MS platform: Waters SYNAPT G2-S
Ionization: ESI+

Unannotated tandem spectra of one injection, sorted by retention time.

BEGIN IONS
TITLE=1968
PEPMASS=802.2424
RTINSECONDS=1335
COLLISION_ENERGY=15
444.7924 100
307.1051 58
787.3975 58
459.3842 57
646.4510 51
356.0666 48
730.1017 42
326.9707 30
372.2932 28
382.7796 28
END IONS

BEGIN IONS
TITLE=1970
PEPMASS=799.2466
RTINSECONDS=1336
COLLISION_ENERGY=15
255.7512 100
683.5709 80
770.7654 65
246.3020 64
667.1806 63
163.9843 60
465.0270 58
654.1352 56
671.2339 53
248.2218 51
END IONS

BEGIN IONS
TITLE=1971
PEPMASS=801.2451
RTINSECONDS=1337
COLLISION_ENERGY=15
477.7923 100
748.2482 96
729.3467 86
653.4604 79
622.1615 77
582.5916 72
474.3620 71
147.0807 69
202.8702 68
506.6169 59
END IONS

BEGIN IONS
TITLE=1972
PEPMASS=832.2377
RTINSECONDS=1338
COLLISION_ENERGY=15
355.0691 100
281.0513 81
221.0843 43
266.9993 43
356.0686 35
832.2358 26
341.0182 23
207.0319 23
147.0652 19
400.9851 17
END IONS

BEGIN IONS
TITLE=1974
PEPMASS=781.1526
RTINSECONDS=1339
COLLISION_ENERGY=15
781.1467 100
671.1287 11
751.3757 9
123.1166 8
742.8714 8
615.0221 8
664.0268 8
391.9913 7
521.4466 7
355.8619 7
END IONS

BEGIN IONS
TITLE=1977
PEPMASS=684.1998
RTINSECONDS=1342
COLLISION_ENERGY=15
341.0168 100
429.0880 51
207.0317 38
221.0838 37
355.0689 37
147.0652 27
430.0889 27
281.0496 27
266.9995 25
342.0150 22
END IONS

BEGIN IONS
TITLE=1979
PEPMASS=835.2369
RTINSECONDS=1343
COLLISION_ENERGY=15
356.0686 100
355.0703 93
221.0850 88
281.0508 82
357.0676 66
266.9994 64
282.0488 51
283.0483 45
835.2335 37
268.9974 34
END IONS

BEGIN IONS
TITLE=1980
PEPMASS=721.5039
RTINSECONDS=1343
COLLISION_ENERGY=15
378.1667 100
588.0104 40
642.4727 31
389.0924 30
161.0392 26
376.0143 26
520.9641 25
206.2024 24
330.0879 23
686.4196 23
END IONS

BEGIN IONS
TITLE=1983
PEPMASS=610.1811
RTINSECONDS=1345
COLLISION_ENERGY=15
355.0684 100
266.9987 53
356.0700 49
281.0508 48
221.0858 37
400.9809 17
268.9971 16
357.0612 15
357.0702 15
147.0638 13
END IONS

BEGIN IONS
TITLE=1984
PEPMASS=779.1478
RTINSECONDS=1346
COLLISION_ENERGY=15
779.1512 100
664.0228 17
694.1482 10
656.4775 8
768.4069 7
607.2009 7
449.3678 7
758.6880 6
218.1411 6
774.7650 6
END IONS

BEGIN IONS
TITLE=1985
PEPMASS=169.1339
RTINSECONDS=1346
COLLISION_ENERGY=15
125.2303 100
169.1344 22
162.0923 10
130.0736 8
END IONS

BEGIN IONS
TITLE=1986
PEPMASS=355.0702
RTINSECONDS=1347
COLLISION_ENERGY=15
223.8496 100
324.9851 67
267.9957 53
250.9637 39
175.8584 27
184.1169 27
301.1969 24
300.0912 22
245.0844 21
339.1891 20
END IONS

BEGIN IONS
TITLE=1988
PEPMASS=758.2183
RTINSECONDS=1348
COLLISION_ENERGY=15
281.0509 100
341.0178 42
147.0660 31
221.0847 26
282.0504 23
207.0330 20
429.0870 17
355.0697 14
415.0392 13
758.2176 13
END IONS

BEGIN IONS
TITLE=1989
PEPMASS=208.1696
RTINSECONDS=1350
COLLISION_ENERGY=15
192.1386 100
208.1697 91
193.1443 58
178.1217 31
176.1065 29
177.1150 22
162.0916 9
165.1143 9
163.0953 7
149.0870 7
END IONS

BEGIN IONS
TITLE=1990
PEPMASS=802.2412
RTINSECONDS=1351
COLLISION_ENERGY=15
371.3901 100
515.5567 94
228.2012 87
283.2650 74
510.2530 64
213.0871 62
722.4862 62
282.2800 55
776.6497 55
798.3513 55
END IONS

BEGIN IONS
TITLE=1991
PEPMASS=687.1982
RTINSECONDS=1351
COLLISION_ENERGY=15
431.0853 100
343.0094 79
221.0845 78
341.0216 62
342.0192 59
343.0179 55
430.0841 51
147.0668 49
341.0140 45
357.0652 45
END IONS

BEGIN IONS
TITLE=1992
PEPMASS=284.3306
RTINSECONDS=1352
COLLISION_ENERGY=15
284.3304 100
250.9675 25
178.9657 23
268.9742 18
176.1415 14
211.9684 13
198.0929 12
135.0906 11
183.1208 10
266.9972 10
END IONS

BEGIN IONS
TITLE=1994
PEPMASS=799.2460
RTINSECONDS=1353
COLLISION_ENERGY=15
271.9346 100
490.5057 85
476.0852 69
692.5478 63
748.8884 57
380.1461 56
318.7627 55
731.2371 53
304.2026 50
582.1803 50
END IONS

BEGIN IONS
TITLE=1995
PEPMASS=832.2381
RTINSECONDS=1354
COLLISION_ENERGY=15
355.0690 100
281.0499 71
221.0837 49
356.0699 29
266.9985 26
341.0176 24
436.3615 24
207.0320 23
832.2382 19
282.0519 17
END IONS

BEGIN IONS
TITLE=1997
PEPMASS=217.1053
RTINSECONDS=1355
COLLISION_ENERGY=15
189.0906 100
156.9796 69
132.0515 65
176.0586 56
130.0763 48
108.0538 48
110.0720 46
159.0588 44
160.0868 43
203.0960 43
END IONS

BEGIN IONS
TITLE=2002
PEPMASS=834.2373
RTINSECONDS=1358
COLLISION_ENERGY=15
355.0689 100
281.0510 74
356.0691 67
221.0836 37
282.0510 35
357.0687 35
266.9967 26
341.0169 24
356.0784 23
281.0448 22
END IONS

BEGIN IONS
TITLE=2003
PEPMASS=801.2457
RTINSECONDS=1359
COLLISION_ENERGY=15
573.4483 100
283.2710 95
404.8028 95
731.1014 95
136.1184 90
291.3107 82
699.3527 82
755.4997 77
120.0584 72
261.2187 72
END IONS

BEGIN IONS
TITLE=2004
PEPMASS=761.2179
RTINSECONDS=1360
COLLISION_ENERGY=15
281.0511 100
283.0500 51
282.0519 46
221.0865 45
207.0346 29
284.0525 25
343.0189 21
344.0153 17
341.0144 16
328.9640 15
END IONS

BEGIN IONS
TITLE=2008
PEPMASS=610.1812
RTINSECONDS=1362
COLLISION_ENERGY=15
355.0690 100
266.9998 100
281.0505 58
221.0849 57
357.0674 47
356.0695 42
147.0659 30
400.9822 25
282.0532 20
401.9834 17
END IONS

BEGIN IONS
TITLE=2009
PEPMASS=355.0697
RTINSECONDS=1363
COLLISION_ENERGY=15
250.9703 100
266.9977 87
251.9641 47
326.9643 37
324.9842 36
106.9819 33
134.0988 31
250.9616 30
180.9594 23
337.1700 21
END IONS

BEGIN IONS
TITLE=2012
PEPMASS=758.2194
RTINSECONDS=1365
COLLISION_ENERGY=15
281.0513 100
341.0170 55
221.0846 32
282.0504 29
355.0675 26
326.9659 26
207.0331 25
147.0662 22
415.0355 21
503.1059 19
END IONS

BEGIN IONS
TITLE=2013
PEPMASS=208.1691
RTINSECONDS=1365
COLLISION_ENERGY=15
208.1688 100
192.1381 96
193.1464 57
178.1219 33
162.0916 19
176.1060 15
178.1263 14
177.1158 12
194.1490 12
165.1162 10
END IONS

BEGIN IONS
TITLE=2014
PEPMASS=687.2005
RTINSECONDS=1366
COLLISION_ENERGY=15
221.0855 100
343.0111 96
343.0187 92
431.0831 87
342.0170 85
267.0016 74
344.0160 70
402.9809 69
208.0331 65
430.0881 56
END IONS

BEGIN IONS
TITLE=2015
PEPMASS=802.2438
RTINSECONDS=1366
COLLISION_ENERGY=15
719.9799 100
635.5398 80
655.3013 75
796.0107 71
469.8517 70
184.0729 66
447.3962 66
782.6685 62
776.6713 59
659.7878 55
END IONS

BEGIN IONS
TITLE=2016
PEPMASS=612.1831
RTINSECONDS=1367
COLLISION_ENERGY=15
356.0715 100
355.8668 84
221.0849 76
282.0521 73
355.0722 67
267.0018 61
281.0507 59
357.0625 54
268.0026 39
149.0452 38
END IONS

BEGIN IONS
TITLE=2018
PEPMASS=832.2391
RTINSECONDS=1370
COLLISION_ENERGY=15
355.0697 100
281.0506 72
221.0849 47
356.0676 25
266.9988 23
341.0181 22
282.0519 16
147.0660 16
832.2390 14
357.0692 13
END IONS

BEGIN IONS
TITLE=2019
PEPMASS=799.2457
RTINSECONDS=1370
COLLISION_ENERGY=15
137.0891 100
184.0690 90
695.3590 89
717.1752 89
772.3832 84
713.3220 68
215.1769 67
549.0721 67
317.1377 65
289.0992 63
END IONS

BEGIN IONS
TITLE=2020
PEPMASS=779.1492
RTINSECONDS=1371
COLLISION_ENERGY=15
779.1448 100
634.0850 8
601.9968 5
657.7697 5
751.6660 4
355.0649 4
178.2151 4
550.4988 4
682.9565 4
278.2153 4
END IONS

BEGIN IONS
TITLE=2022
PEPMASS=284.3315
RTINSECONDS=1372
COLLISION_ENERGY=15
284.3300 100
222.9398 11
196.1124 8
250.9695 7
222.9322 7
179.9603 7
240.8135 6
269.0018 6
209.0129 5
180.9424 5
END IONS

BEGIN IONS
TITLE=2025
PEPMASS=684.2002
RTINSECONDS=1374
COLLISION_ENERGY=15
341.0167 100
429.0883 50
342.0186 41
221.0834 40
355.0704 33
266.9989 31
207.0321 28
281.0510 28
147.0668 27
430.0863 26
END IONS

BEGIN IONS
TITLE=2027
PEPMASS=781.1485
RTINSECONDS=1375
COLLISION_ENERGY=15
781.1478 100
509.4488 32
220.1842 18
537.4796 16
524.4823 12
523.4680 11
703.0452 10
255.2257 9
675.5674 9
340.3236 9
END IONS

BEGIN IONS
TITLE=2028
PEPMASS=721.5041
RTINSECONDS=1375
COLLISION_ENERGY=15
582.7143 100
299.0577 80
694.6050 78
705.6937 72
176.8759 67
537.1114 65
281.0499 63
327.1470 63
195.2347 61
147.0697 54
END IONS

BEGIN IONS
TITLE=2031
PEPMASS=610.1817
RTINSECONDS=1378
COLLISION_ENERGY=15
355.0693 100
266.9978 59
281.0537 33
221.0836 26
356.0711 23
400.9830 21
356.0647 19
222.0834 11
283.0475 10
147.0647 9
END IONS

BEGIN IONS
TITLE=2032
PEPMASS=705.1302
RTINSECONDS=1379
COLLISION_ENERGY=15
705.1295 100
680.5922 9
414.3343 9
181.8969 8
373.1098 8
426.7506 8
451.2419 8
487.1311 8
651.4843 7
209.0242 6
END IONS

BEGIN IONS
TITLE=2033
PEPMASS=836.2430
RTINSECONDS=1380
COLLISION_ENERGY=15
357.0698 100
281.0515 74
356.0676 71
836.2346 52
282.0513 51
342.0204 48
358.0695 46
283.0469 39
355.0719 37
221.0867 36
END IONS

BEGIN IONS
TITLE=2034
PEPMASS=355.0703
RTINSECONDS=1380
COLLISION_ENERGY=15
266.9998 100
157.0874 88
250.9676 79
341.0174 69
250.9617 54
267.9980 49
226.1227 48
324.9862 40
206.1163 37
282.2765 36
END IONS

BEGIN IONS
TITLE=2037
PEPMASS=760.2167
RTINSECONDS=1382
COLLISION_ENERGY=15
281.0509 100
221.0846 43
341.0175 40
283.0481 40
282.0525 24
342.0183 21
760.2214 19
356.0706 19
416.0374 18
355.0689 17
END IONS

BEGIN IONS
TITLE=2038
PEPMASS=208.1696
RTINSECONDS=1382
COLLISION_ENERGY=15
208.1703 100
192.1381 85
193.1447 47
178.1227 27
176.1075 16
162.0916 12
177.1144 8
179.1256 7
194.1493 6
165.1157 6
END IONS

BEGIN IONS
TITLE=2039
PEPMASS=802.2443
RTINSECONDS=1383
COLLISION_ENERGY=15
563.9093 100
319.0057 89
533.4555 83
485.3115 77
572.6699 70
178.8692 64
222.1734 64
180.8986 60
523.4606 60
194.1597 49
END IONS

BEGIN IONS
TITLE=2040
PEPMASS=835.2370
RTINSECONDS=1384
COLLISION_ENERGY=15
357.0689 100
281.0502 91
355.0667 73
282.0507 55
267.0019 44
221.0843 41
283.0509 41
223.0831 32
355.0748 31
207.0311 29
END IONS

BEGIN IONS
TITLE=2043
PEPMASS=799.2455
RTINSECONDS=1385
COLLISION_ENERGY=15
576.4827 100
374.4578 77
219.2074 75
522.7481 75
631.1890 69
147.9887 68
562.1796 68
527.3898 66
716.4570 62
166.0581 57
END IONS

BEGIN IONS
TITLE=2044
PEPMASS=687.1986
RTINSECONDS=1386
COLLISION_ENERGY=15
343.0157 100
207.0320 62
431.0810 52
344.0139 45
221.0876 41
342.0162 36
341.0156 35
431.0911 31
357.0680 28
223.0799 28
END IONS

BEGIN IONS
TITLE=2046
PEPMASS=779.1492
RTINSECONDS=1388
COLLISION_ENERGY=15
779.1494 100
255.2342 16
727.6627 12
630.5101 10
227.1973 9
521.4587 9
225.0455 7
537.4935 7
691.3105 7
429.0749 7
END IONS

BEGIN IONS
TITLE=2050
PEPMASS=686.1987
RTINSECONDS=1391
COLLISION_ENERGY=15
341.0175 100
343.0150 73
342.0172 70
430.0863 45
221.0853 44
431.0856 43
355.0690 40
686.1943 35
207.0308 35
111.1356 34
END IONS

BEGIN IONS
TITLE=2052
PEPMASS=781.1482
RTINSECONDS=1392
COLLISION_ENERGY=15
189.9130 100
781.1516 49
779.1727 5
189.9695 5
541.5285 5
768.9501 4
258.9236 4
339.2437 4
460.2182 4
447.0517 3
END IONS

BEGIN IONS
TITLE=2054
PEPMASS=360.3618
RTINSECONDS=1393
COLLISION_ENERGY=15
360.3575 100
360.3649 84
268.3010 65
268.2964 23
269.3021 17
116.0694 16
129.9605 15
336.7150 14
162.0811 13
241.8564 13
END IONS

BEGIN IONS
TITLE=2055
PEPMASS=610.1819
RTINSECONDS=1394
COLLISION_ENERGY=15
355.0685 100
221.0852 58
266.9979 57
281.0519 48
400.9829 34
356.0673 21
267.9994 21
326.9665 18
401.9864 16
147.0651 15
END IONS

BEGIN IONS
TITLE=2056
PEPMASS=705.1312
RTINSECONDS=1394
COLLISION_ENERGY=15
705.1279 100
694.8535 10
477.2064 8
167.1345 7
622.3209 7
299.0642 7
303.2357 6
468.6976 6
491.3015 6
680.5914 5
END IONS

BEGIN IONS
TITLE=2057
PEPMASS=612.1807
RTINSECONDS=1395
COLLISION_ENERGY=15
357.0664 100
355.0710 86
266.9972 78
281.0482 59
268.9951 58
267.9954 49
147.0674 46
221.0890 40
356.0644 39
221.0819 37
END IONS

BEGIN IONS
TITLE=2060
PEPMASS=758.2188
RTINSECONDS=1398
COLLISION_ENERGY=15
281.0505 100
341.0177 53
282.0519 28
221.0847 27
147.0659 27
415.0354 22
326.9657 20
429.0881 20
207.0320 20
355.0702 15
END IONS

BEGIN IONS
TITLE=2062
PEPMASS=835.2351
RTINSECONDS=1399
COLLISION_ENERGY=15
355.0692 100
357.0667 95
221.0844 73
281.0537 70
356.0687 66
283.0494 57
835.2437 48
268.9937 27
282.0461 26
402.9815 23
END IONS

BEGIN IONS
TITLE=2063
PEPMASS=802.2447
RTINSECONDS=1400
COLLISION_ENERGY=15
554.0317 100
476.3002 98
732.9268 75
708.9792 72
184.0731 70
469.3254 70
176.1113 68
675.8276 68
423.0912 65
670.7918 61
END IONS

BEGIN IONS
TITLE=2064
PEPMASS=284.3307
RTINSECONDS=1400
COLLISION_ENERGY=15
284.3310 100
105.0690 13
267.0013 12
250.9667 10
254.9698 9
250.9581 8
240.1802 8
267.9943 8
270.9769 8
215.0898 8
END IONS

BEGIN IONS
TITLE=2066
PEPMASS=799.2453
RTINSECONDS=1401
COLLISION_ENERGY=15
399.3004 100
508.3917 97
673.4438 87
595.7253 86
343.3644 82
577.2385 82
497.0269 81
635.9750 76
622.6118 75
659.3785 73
END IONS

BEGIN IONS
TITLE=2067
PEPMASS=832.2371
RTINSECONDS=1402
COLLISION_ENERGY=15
355.0691 100
281.0501 66
356.0694 37
221.0845 36
266.9987 32
341.0175 31
282.0518 26
357.0655 21
207.0348 15
147.0646 13
END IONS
